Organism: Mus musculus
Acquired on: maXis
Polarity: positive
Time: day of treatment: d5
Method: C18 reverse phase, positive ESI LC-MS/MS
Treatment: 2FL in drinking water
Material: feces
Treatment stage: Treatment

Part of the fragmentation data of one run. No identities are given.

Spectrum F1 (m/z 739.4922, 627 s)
m/z        Abund
---------------------
736.4709   100
735.7966   98
117.0871   68
692.1112   68
447.2809   60
606.3779   58
432.2511   57
692.4407   55
577.8666   55
461.2784   54
736.8035   52
737.4774   48
389.2396   47
403.2290   44
410.2424   44
692.7764   43
496.3199   42
175.1269   42
438.2764   41
736.1306   40
577.3546   40
735.4702   39

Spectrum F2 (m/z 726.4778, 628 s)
m/z        Abund
---------------------
726.4786   100
678.1127   2
677.7788   2
453.2861   2
723.4750   1
117.0887   1
496.3241   1
431.2706   1
475.2977   1
724.4763   1
446.2727   1
468.2900   1
447.2835   1
497.3144   1
99.0796    1
563.3670   1
467.2970   1
448.2926   1
381.2306   1
115.0739   1
642.4119   1
504.3246   1

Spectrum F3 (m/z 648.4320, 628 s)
m/z        Abund
---------------------
648.4285   100
389.2448   6
409.2593   5
117.0936   5
438.2805   4
447.2858   4
629.0803   4
108.0856   4
387.2318   4
496.8281   3
554.3652   3
563.3607   3
629.4085   3
496.3151   3
380.2318   3
525.3422   3
467.7895   3
115.0714   2
375.2316   2
438.7856   2
379.2281   2
467.2985   2

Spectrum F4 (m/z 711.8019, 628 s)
m/z        Abund
---------------------
711.8018   100
663.1017   10
663.4377   7
504.3143   5
662.7698   3
678.9382   3
496.3116   2
664.1023   2
692.4572   2
233.1692   2
708.7882   2
709.7206   2
208.1347   2
379.7315   2
388.2368   2
576.9258   2
648.0903   2
437.2680   2
99.0803    2
477.2956   2
115.0730   2
468.2951   2

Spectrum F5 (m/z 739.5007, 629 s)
m/z        Abund
---------------------
736.4783   100
432.2602   77
736.1432   76
737.4828   73
735.8055   71
461.2856   70
389.2438   62
117.0866   61
679.4483   59
736.8096   56
409.2599   48
374.2266   46
563.3639   45
662.7772   44
447.2827   41
663.1151   41
621.4044   39
313.1917   38
133.0851   38
735.4820   37
505.3264   36
467.2950   35

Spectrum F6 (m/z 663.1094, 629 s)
m/z        Abund
---------------------
663.1103   100
389.2477   2
409.2599   2
117.0897   1
447.2868   1
431.2737   1
467.3029   1
563.3700   1
433.2764   1
375.2317   1
496.3173   1
460.2859   1
621.4131   1
491.3180   1
496.8274   1
431.7784   1
438.2820   1
402.2537   1
373.2328   1
255.1574   1
607.3976   1
505.3334   1

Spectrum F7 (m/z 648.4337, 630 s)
m/z        Abund
---------------------
648.4338   100
467.3003   5
409.2664   3
505.3313   2
563.3732   2
438.2825   2
351.2194   2
380.2410   2
389.2458   2
117.0899   2
496.8200   2
645.4072   1
448.2906   1
467.8055   1
438.7828   1
186.1213   1
175.1310   1
621.4105   1
447.2902   1
554.8718   1
612.4008   1
496.3211   1

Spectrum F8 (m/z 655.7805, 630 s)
m/z        Abund
---------------------
431.2740   100
402.2522   88
447.2886   71
409.2615   70
373.7332   64
438.2805   62
375.2299   55
496.3304   55
373.2304   55
117.0892   46
433.2735   41
460.2959   41
460.7972   40
389.2468   39
491.3159   38
175.1314   37
313.1927   37
467.3065   37
490.3239   36
653.4209   35
438.7807   34
331.2069   33

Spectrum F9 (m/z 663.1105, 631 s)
m/z        Abund
---------------------
663.1108   100
460.2955   2
402.2543   2
431.2779   2
447.2892   1
467.3014   1
438.2845   1
389.2465   1
489.3148   1
402.7589   1
433.2695   1
438.7859   1
525.3438   1
621.4112   1
549.3525   1
117.0893   1
431.7782   1
277.1958   1
563.3730   1
342.2153   1
491.3125   1
409.7603   1

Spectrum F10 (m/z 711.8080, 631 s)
m/z        Abund
---------------------
711.8091   100
662.7742   2
663.1081   2
663.7762   2
709.9694   2
447.2855   2
663.4438   1
710.2335   1
475.7996   1
417.2649   1
446.2819   1
438.2834   1
405.2424   1
579.3674   1
695.4464   1
621.4109   1
709.4772   1
389.2523   1
453.2820   1
186.1216   1
313.1980   1
431.2784   1

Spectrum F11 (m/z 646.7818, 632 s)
m/z        Abund
---------------------
389.2480   100
505.3314   96
447.2866   93
117.0896   74
409.2631   73
380.2444   63
467.8048   62
467.3051   57
621.4102   56
563.3682   53
313.1956   50
438.2812   49
496.8192   45
175.1337   45
331.2069   44
622.4160   33
554.8571   32
583.3860   30
438.7824   30
496.3230   30
373.2316   29
448.2895   29

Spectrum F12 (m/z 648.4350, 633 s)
m/z        Abund
---------------------
648.4349   100
447.2890   3
621.4128   2
645.6669   2
646.1712   2
409.2630   2
380.2421   2
645.9191   2
563.3715   2
467.3043   2
389.2480   2
505.3289   2
645.4150   2
438.2797   2
351.2237   1
371.2333   1
496.3257   1
331.2055   1
554.3597   1
186.1212   1
525.3409   1
467.8029   1

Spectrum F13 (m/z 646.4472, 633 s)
m/z        Abund
---------------------
447.2878   100
505.3256   85
389.2460   83
621.4139   82
438.7853   62
496.3271   62
438.2814   61
409.2632   59
563.3721   58
467.3014   58
380.2427   51
313.1953   46
117.0893   38
409.7668   36
467.8100   33
371.2394   30
400.2578   29
525.3442   29
175.1325   28
429.2792   28
506.3322   27

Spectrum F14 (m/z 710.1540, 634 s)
m/z        Abund
---------------------
662.7716   100
663.4438   81
504.3228   76
505.3289   74
695.4426   73
447.2867   69
663.1094   65
417.2611   59
563.3693   54
679.4572   52
706.4511   51
707.4753   50
405.2428   50
389.2469   49
475.3008   47
706.7988   46
621.4138   45
707.1362   44
186.1252   44
475.8032   42
388.2390   42
347.1981   41

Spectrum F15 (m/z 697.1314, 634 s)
m/z        Abund
---------------------
697.1315   100
648.4360   2
648.1011   2
505.3299   2
447.2915   2
419.2542   2
648.7661   2
649.1019   1
453.2896   1
424.2662   1
117.0889   1
395.2438   1
175.1317   1
535.3406   1
478.2975   1
389.2433   1
680.4548   1
371.2342   1
621.4168   1
467.3035   1
563.3738   1
593.3859   1

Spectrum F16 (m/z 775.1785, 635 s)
m/z        Abund
---------------------
775.1796   100
727.1470   3
395.2524   3
726.8141   3
726.4821   3
711.8012   3
737.4890   3
512.3174   2
770.2499   2
621.4050   2
600.3729   2
715.4612   2
467.3036   2
144.0745   2
712.1495   2
727.4908   2
496.3379   2
454.2764   2
773.0312   2
490.3061   2
512.8196   2
475.8060   2

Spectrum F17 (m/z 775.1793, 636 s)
m/z        Abund
---------------------
775.1799   100
726.4802   3
726.8162   3
483.2998   2
115.0745   2
373.2272   2
541.8450   2
186.1210   2
727.1459   2
431.2762   2
351.2245   2
518.8548   2
424.2632   2
712.1471   2
409.7529   2
737.4999   2
460.2987   2
731.4859   2
133.0824   2
563.3694   2
519.8238   2
525.8409   2

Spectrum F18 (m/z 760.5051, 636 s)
m/z        Abund
---------------------
760.5031   100
711.4670   6
711.8015   6
712.1381   5
696.7964   3
648.1022   3
726.4634   2
706.4724   2
712.8138   2
757.5059   2
648.4315   2
475.3063   2
735.4316   2
395.2429   2
715.2053   2
697.1237   2
431.2713   2
175.1333   2
389.2464   2
591.3894   2
475.8105   2
649.0829   2

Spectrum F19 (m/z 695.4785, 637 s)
m/z        Abund
---------------------
648.1006   100
648.4341   94
648.7664   80
679.4487   48
438.2808   45
482.3112   44
366.2249   41
563.3648   38
505.3313   38
447.2845   36
511.3257   35
424.7707   30
389.2466   30
453.2874   29
649.1044   28
693.1998   28
117.0911   27
496.3231   26
621.4137   26
395.2466   25
651.4218   23
693.4512   23

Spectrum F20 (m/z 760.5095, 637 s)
m/z        Abund
---------------------
760.5087   100
711.8113   6
712.1456   4
409.2627   3
373.2368   2
648.0967   2
496.3343   2
757.8568   2
108.0840   2
548.3440   2
712.4780   1
172.1028   1
417.2577   1
438.2870   1
648.4532   1
447.2813   1
467.3020   1
118.0959   1
175.1332   1
711.4720   1
117.0883   1
446.2910   1

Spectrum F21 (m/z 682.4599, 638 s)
m/z        Abund
---------------------
682.4600   100
489.3184   3
505.3336   3
518.3385   3
678.9522   2
313.1962   2
117.0899   2
402.2587   2
460.2864   2
663.1115   2
115.0731   2
460.7983   2
389.2459   2
665.4330   2
491.3238   2
554.3721   2
447.2832   2
373.2354   2
438.2781   2
679.4565   2
662.7761   2
233.1726   1

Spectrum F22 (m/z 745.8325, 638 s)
m/z        Abund
---------------------
745.8334   100
697.1362   10
697.4656   8
696.8000   8
698.4730   3
698.1302   3
742.8298   3
453.2987   3
405.2424   2
505.3300   2
157.1210   2
697.8016   2
446.2857   2
476.3046   2
115.0737   2
175.1328   2
715.4828   2
482.3169   2
87.0437    2
704.2006   2
352.7131   2
373.2369   2

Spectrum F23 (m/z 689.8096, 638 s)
m/z        Abund
---------------------
648.4376   100
313.1950   81
477.3077   75
540.3452   75
482.3107   74
687.9608   73
424.2695   68
431.2813   66
688.2074   60
454.2949   54
389.2510   52
511.3312   51
395.7505   50
467.3096   48
438.2873   48
419.2594   48
395.2518   47
157.1192   46
351.2220   46
409.2630   46
380.7507   45
648.0967   44

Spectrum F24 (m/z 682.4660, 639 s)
m/z        Abund
---------------------
682.4664   100
373.2352   2
117.0906   2
389.2527   2
447.2953   2
460.3034   2
491.3184   1
175.1362   1
549.3650   1
313.1999   1
679.4607   1
433.2788   1
438.2889   1
467.8074   1
467.3040   1
505.3347   1
409.2694   1
431.2795   1
563.3759   1
621.4288   1
380.7491   1
547.3688   1

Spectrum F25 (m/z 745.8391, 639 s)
m/z        Abund
---------------------
745.8404   100
697.1383   8
697.4742   5
497.3174   2
696.8058   2
389.2491   2
177.1142   2
438.2849   2
439.2762   1
697.8077   1
99.0796    1
395.2460   1
366.2385   1
391.2292   1
726.8300   1
117.0926   1
704.4692   1
466.7952   1
591.3961   1
453.7939   1
680.4627   1
352.2185   1

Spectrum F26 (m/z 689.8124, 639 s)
m/z        Abund
---------------------
438.2893   100
687.9651   90
648.1022   87
688.2190   83
453.2961   82
233.1753   75
648.4354   73
389.2549   70
525.3549   70
511.3376   61
424.2765   60
603.4105   59
380.2402   57
497.3294   57
205.1435   57
477.3047   56
395.2464   55
144.0799   55
419.2639   55
667.7824   53
117.0925   53
540.8513   52

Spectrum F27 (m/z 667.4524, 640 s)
m/z        Abund
---------------------
667.4532   100
648.1082   8
621.4112   7
648.4395   6
467.3114   5
438.2944   4
648.7777   4
186.1281   4
447.2975   4
342.2195   3
313.2017   3
390.2547   3
410.2634   3
409.2662   3
162.9939   3
331.2091   3
505.3326   3
663.7880   3
329.1856   3
448.3057   3

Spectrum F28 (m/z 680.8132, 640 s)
m/z        Abund
---------------------
447.2950   100
375.2365   88
563.3814   74
505.3338   72
431.2802   68
460.2981   67
380.2396   62
518.3398   60
607.4031   60
179.1168   56
371.2388   50
678.6979   49
99.0807    47
665.4474   46
467.3131   44
373.2357   44
621.4221   43
313.1959   43
489.3241   42
678.1295   42
402.2640   42
496.3292   41

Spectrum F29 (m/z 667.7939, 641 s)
m/z        Abund
---------------------
667.7952   100
648.4446   5
648.1142   4
447.2969   3
563.3837   3
389.2548   3
438.2934   2
117.0918   2
505.3378   2
554.3766   2
438.7930   2
648.7732   2
503.3181   2
525.3539   2
380.7525   2
496.3330   2
622.4394   2
467.3115   2
408.2628   1
409.7749   1

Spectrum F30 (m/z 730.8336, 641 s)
m/z        Abund
---------------------
730.8333   100
682.4698   22
682.1358   13
682.8089   10
683.1425   5
693.4699   4
683.4618   4
117.0939   3
711.8275   3
389.2511   3
387.2428   3
157.1247   3
409.2724   3
322.2075   3
714.9822   3
162.9977   2
351.2269   2
446.2973   2
315.2039   2
637.4196   2
497.8229   2
728.8393   2

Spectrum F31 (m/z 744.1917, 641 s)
m/z        Abund
---------------------
696.8090   100
697.1447   72
741.4968   50
741.1693   50
438.2951   44
697.4750   39
740.8326   39
468.3037   36
740.5027   33
447.2971   30
409.2670   29
697.8207   29
496.3346   28
737.5051   27
439.2758   26
554.3763   26
449.2795   25
511.3418   25
424.2770   24
467.3133   24
489.8263   23
453.3006   22

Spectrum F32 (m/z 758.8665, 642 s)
m/z        Abund
---------------------
505.3414   100
490.3091   96
755.1769   90
548.3619   84
711.8243   78
519.3356   78
682.4799   72
679.4677   70
432.2763   67
403.2484   66
548.8589   66
438.2843   65
461.2938   65
755.8404   64
467.3149   63
447.2971   60
331.2113   58
224.8043   54
342.2171   51
491.3084   51
755.5190   51
693.2219   50

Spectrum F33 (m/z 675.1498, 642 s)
m/z        Abund
---------------------
117.0928   100
433.2873   90
438.2969   85
431.2900   85
409.2787   63
402.7658   63
460.3088   63
375.2374   58
373.2469   53
673.4679   53
175.1354   51
491.3275   51
351.2324   50
505.3431   47
402.2682   45
255.1629   45
604.3979   45
547.3661   42
438.8018   42
467.3175   41
447.2968   38
389.2563   37

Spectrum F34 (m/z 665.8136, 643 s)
m/z        Abund
---------------------
563.3856   100
389.2574   99
447.3032   85
409.2758   62
554.3788   62
621.4280   61
438.2960   50
663.1351   49
505.3435   48
99.0817    48
380.2538   46
467.3168   42
564.3879   39
525.3624   36
351.2362   34
496.3369   34
371.2484   32
331.2207   32
409.7796   32
495.3242   29
379.2483   29
662.7939   28

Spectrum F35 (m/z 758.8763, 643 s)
m/z        Abund
---------------------
755.1856   100
755.8538   75
755.5118   62
716.1615   62
409.2740   60
740.4929   53
756.1887   50
519.3408   49
635.4321   46
730.8400   45
186.1282   45
682.4839   43
716.4970   42
89.0603    41
555.3715   37
175.1360   36
711.8323   36
519.8439   35
489.3306   35
668.4711   35
467.3145   35
461.7985   34

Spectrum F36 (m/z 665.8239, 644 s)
m/z        Abund
---------------------
447.3078   100
389.2633   86
467.3233   68
496.3464   65
467.8250   60
380.2611   59
621.4401   54
505.3531   53
438.3051   50
117.0938   49
409.2809   46
438.8033   39
563.3973   39
496.8485   35
331.2224   32
351.2380   32
175.1386   31
409.7832   31
371.2540   30
662.7973   28
622.4401   28
487.3422   27

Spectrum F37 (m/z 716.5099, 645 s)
m/z        Abund
---------------------
716.5113   100
667.8134   17
668.1439   16
667.4779   7
419.2794   5
697.1588   5
380.2548   4
713.4993   4
117.0939   3
525.3719   3
438.2959   3
696.8364   3
714.9850   3
668.4865   3
682.2145   3
233.1809   3
172.1104   2
424.2896   2
337.7292   2
157.1295   2
713.7598   2
496.8405   2

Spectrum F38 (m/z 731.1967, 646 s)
m/z        Abund
---------------------
731.1969   100
682.8266   2
695.4873   2
682.4940   2
679.4868   1
475.3281   1
637.4348   1
533.3713   1
438.3051   1
683.1649   1
388.2560   1
505.3572   1
621.4438   1
233.1854   1
371.2586   1
682.1642   1
525.3701   1
667.8250   1
375.2574   1
417.2878   1
563.3918   1
438.8122   1

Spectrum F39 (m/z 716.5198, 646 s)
m/z        Abund
---------------------
716.5195   100
668.1515   7
667.8186   6
667.4873   4
668.4845   3
679.4933   3
453.3134   2
409.2871   2
715.0082   2
424.2881   2
505.3605   2
709.5063   2
431.2969   2
535.3702   2
621.4442   2
438.3112   1
389.2696   1
668.8218   1
525.3853   1
438.7972   1
429.2922   1
713.5289   1

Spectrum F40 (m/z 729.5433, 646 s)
m/z        Abund
---------------------
682.4928   100
682.1586   84
682.8334   61
417.2788   54
438.3046   45
504.3475   43
726.1824   36
446.3017   36
679.4988   33
446.8089   32
475.3251   28
496.3629   28
540.8735   28
621.4475   28
505.3615   27
683.1657   26
467.3307   25
725.8486   25
447.3148   23
244.1822   22
651.4739   22
409.2900   22

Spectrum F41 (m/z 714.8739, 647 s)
m/z        Abund
---------------------
667.4905   100
667.8236   70
668.1550   62
668.4949   28
679.4989   25
424.2931   25
711.8477   16
380.2607   15
447.3168   14
668.8284   14
709.5045   13
453.3210   13
438.3138   12
477.3266   12
361.2407   12
395.2728   12
186.1371   12
496.8520   11
682.2332   11
563.4041   11
419.2839   10
482.3470   10

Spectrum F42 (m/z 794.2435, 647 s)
m/z        Abund
---------------------
794.2451   100
745.8766   18
745.5493   12
746.5491   11
731.2082   9
746.2086   9
746.8774   8
711.4988   7
433.3018   7
497.3505   7
716.2095   6
791.9167   6
380.2590   6
667.4807   6
117.0965   5
518.3803   5
747.2394   5
424.2942   5
716.8445   5
99.0880    5
373.2592   5
682.4972   5

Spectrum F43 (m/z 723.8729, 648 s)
m/z        Abund
---------------------
667.4878   100
667.8254   88
668.1556   63
409.7925   30
682.1646   26
438.3170   25
668.4902   25
417.2900   23
505.3599   22
351.2403   22
431.3015   21
682.8426   21
389.2695   20
701.8420   20
701.5178   20
405.2704   19
682.2311   18
424.3003   17
533.3798   17
390.2727   17
496.3569   16
347.2253   16

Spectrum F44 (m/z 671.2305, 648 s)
m/z        Abund
---------------------
667.8262   100
668.1605   93
668.4936   63
667.4919   26
668.8291   18
669.1614   9
671.2297   6
668.0793   2
669.4958   2
667.9306   2
668.3751   2
667.9948   1
460.3266   1
668.9341   1
668.2877   1

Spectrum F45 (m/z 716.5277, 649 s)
m/z        Abund
---------------------
716.5282   100
668.1602   4
667.8193   3
667.4927   2
447.3207   2
395.2738   1
351.2496   1
366.2478   1
713.5211   1
496.3546   1
380.2699   1
389.2731   1
424.7984   1
467.3355   1
424.2947   1
679.4962   1
505.3645   1
409.7910   1
668.4910   1
713.7698   1
175.1416   1
409.2913   1

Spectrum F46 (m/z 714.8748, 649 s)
m/z        Abund
---------------------
667.8261   100
667.4893   54
668.1556   50
668.4943   26
467.3395   20
389.2720   16
409.2874   15
496.3575   15
511.3655   14
419.2841   14
402.2823   14
711.8566   13
453.3249   12
564.4082   12
366.2520   12
569.4084   12
371.2605   12
621.4546   11
447.3196   11
563.4047   10
651.4696   10
438.3127   10

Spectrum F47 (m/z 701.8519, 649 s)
m/z        Abund
---------------------
701.8506   100
682.4915   7
682.1727   5
186.1404   4
447.3119   3
447.3401   3
402.2756   3
409.2885   3
570.0316   3
403.2878   2
683.1616   2
489.3471   2
433.2983   2
117.0982   2
233.1882   2
460.8346   2
505.3597   2
177.1318   2
504.3460   2
660.7281   2
463.6603   2
607.4462   2

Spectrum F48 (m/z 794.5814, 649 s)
m/z        Abund
---------------------
794.5817   100
667.8165   6
745.5471   5
682.8354   5
746.5398   5
716.8565   5
716.1934   5
730.8749   4
410.2905   4
746.8865   4
454.3017   4
745.8735   4
717.0013   4
432.2934   4
570.3997   4
438.8088   4
746.2089   4
599.4225   3
736.8727   3
769.5351   3
593.4309   3
697.0071   3

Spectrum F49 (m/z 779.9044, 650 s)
m/z        Abund
---------------------
779.9031   100
730.8814   11
731.5432   10
731.2010   8
667.8228   7
731.8661   7
403.2636   6
447.3177   4
725.8589   4
730.0082   4
433.2997   4
540.3822   4
507.3652   4
496.3569   4
548.3652   4
667.4815   3
431.3025   3
716.1838   3
511.8628   3
668.1629   3
463.3150   3
706.3596   3

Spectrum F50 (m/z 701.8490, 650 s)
m/z        Abund
---------------------
701.8502   100
389.2690   5
682.4999   3
682.8308   3
431.2992   3
682.1588   3
460.8306   3
489.3403   2
505.3643   2
438.3097   2
518.3675   2
518.8712   2
682.7215   2
681.9807   2
549.3828   2
433.2954   2
117.0957   2
683.1634   2
373.2539   2
496.8539   2
179.1242   2
554.9007   2

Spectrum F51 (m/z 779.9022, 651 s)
m/z        Abund
---------------------
779.9037   100
731.5246   6
731.2028   5
667.8226   4
716.5129   4
731.8609   4
730.8637   3
667.4945   3
373.2615   3
668.1503   3
366.7507   3
716.8546   3
736.5266   2
433.3046   2
716.1890   2
519.8665   2
460.3248   2
504.8385   2
593.4237   2
371.2587   2
467.3224   2
737.5524   2

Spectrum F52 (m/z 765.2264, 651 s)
m/z        Abund
---------------------
765.2281   100
716.8626   22
716.5261   15
716.1899   10
717.5220   10
717.1994   9
717.8742   5
745.5427   5
359.2474   4
718.1812   4
504.3547   4
431.3163   3
158.9728   3
453.3206   3
417.2881   3
191.1404   3
569.4111   3
642.4459   3
716.3322   3
762.2249   3
438.6767   3
731.2595   3

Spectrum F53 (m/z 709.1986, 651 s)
m/z        Abund
---------------------
667.4913   100
395.2717   42
175.1432   37
686.8339   36
667.8229   36
511.8572   33
447.3129   30
707.5042   29
482.8346   28
424.2968   26
482.3413   25
511.3675   25
686.4937   25
545.3897   25
668.1563   24
389.2728   24
233.1877   24
424.7947   23
489.3490   23
477.3284   23
157.1087   22
453.3145   22

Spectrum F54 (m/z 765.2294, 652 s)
m/z        Abund
---------------------
765.2285   100
716.8602   15
716.1919   11
716.5231   10
717.2004   7
158.9713   5
667.4977   4
762.8931   4
717.5324   4
308.2055   4
409.2907   4
117.0993   3
555.3972   3
701.5089   3
402.2749   3
569.4249   3
438.3133   3
438.8318   3
496.3555   3
424.3009   3
453.3220   3
468.3197   3

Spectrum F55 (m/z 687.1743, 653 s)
m/z        Abund
---------------------
687.1768   100
667.8267   13
667.4886   10
668.1599   8
496.3455   6
685.4801   5
668.4980   5
351.2483   4
175.1467   4
505.3600   3
438.3133   3
395.2760   3
525.3860   3
516.3710   3
621.4585   3
99.0851    3
209.1593   3
685.3165   3
447.3161   3
521.2251   2

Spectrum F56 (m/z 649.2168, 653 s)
m/z        Abund
---------------------
649.2167   100
647.4704   24
496.8737   10
177.0288   10
177.1293   10
201.1413   9
327.2512   9
624.7596   9
418.2741   8
373.2545   8
307.1942   8
619.9489   8
255.1740   8
496.3575   8
195.1612   7
609.7597   7
353.2312   7
546.0593   7
315.2111   7
447.2919   7
475.0005   7
556.4023   7

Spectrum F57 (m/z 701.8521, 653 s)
m/z        Abund
---------------------
701.8527   100
438.3092   2
375.2573   2
621.4512   2
665.4891   1
489.3513   1
344.2390   1
431.3076   1
380.2666   1
351.2426   1
489.8527   1
679.5038   1
117.0979   1
447.3161   1
186.1331   1
313.2235   1
505.3625   1
525.3798   1
563.4091   1
433.3019   1
682.1667   1
682.5025   1

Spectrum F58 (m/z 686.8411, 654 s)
m/z        Abund
---------------------
686.8399   100
99.0862    6
667.8212   6
667.4924   5
447.3148   5
668.1611   5
409.2823   5
467.8341   5
409.7906   4
496.8642   3
389.2713   3
186.1310   3
670.9787   3
117.0980   3
671.9716   3
467.3383   3
438.8174   3
438.3119   3
342.2533   3
506.3705   3
638.2080   3
439.3162   2

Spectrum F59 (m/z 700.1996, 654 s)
m/z        Abund
---------------------
409.2914   100
696.7521   86
697.0012   80
389.2726   72
438.3114   72
697.5074   67
496.3584   66
447.3193   55
460.3268   53
697.2536   52
696.4954   52
467.3365   50
621.4490   48
373.2570   47
489.3485   47
607.4385   46
518.8720   46
505.3635   45
697.1658   45
431.2992   42
375.2576   39
380.2675   38

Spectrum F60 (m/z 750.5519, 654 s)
m/z        Abund
---------------------
750.5526   100
702.1876   20
701.5192   13
702.5133   11
701.8534   9
157.1153   5
730.8689   5
702.8520   4
133.0972   4
708.0071   4
748.5692   4
446.3032   4
731.5537   4
747.5521   4
748.5220   3
525.3838   3
747.8949   3
731.2056   3
686.8424   3
332.2356   3
707.7525   3
313.2159   3

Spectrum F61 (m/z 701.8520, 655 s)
m/z        Abund
---------------------
701.8515   100
433.3015   2
389.2713   1
460.3256   1
505.3630   1
438.3170   1
409.2876   1
685.7438   1
489.3492   1
549.3915   1
518.3737   1
447.3153   1
489.8486   1
431.3035   1
438.8105   1
547.3909   1
409.7960   1
375.2565   1
496.3553   1
402.2831   1
679.4996   1
175.1434   1

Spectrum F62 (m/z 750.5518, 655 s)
m/z        Abund
---------------------
750.5519   100
702.1851   10
701.8535   8
701.5133   8
702.8649   4
621.4619   4
446.3060   3
748.5511   3
453.3215   3
419.2893   3
447.3145   2
505.3613   2
475.3316   2
748.2268   2
191.1355   2
697.0127   2
157.1292   2
359.2463   2
707.7524   2
431.3070   2
701.5856   2
408.2791   2

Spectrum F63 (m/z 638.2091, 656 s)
m/z        Abund
---------------------
638.2095   100
467.3492   18
460.3318   16
635.3329   15
634.8669   15
584.9272   13
606.4144   13
634.4363   13
428.1157   13
562.9014   13
230.9926   12
635.1425   12
481.3339   12
173.1094   11
523.3601   11
327.2493   11
514.1639   11
527.7170   11
531.3768   11
577.3934   11
364.3111   11
634.4713   11
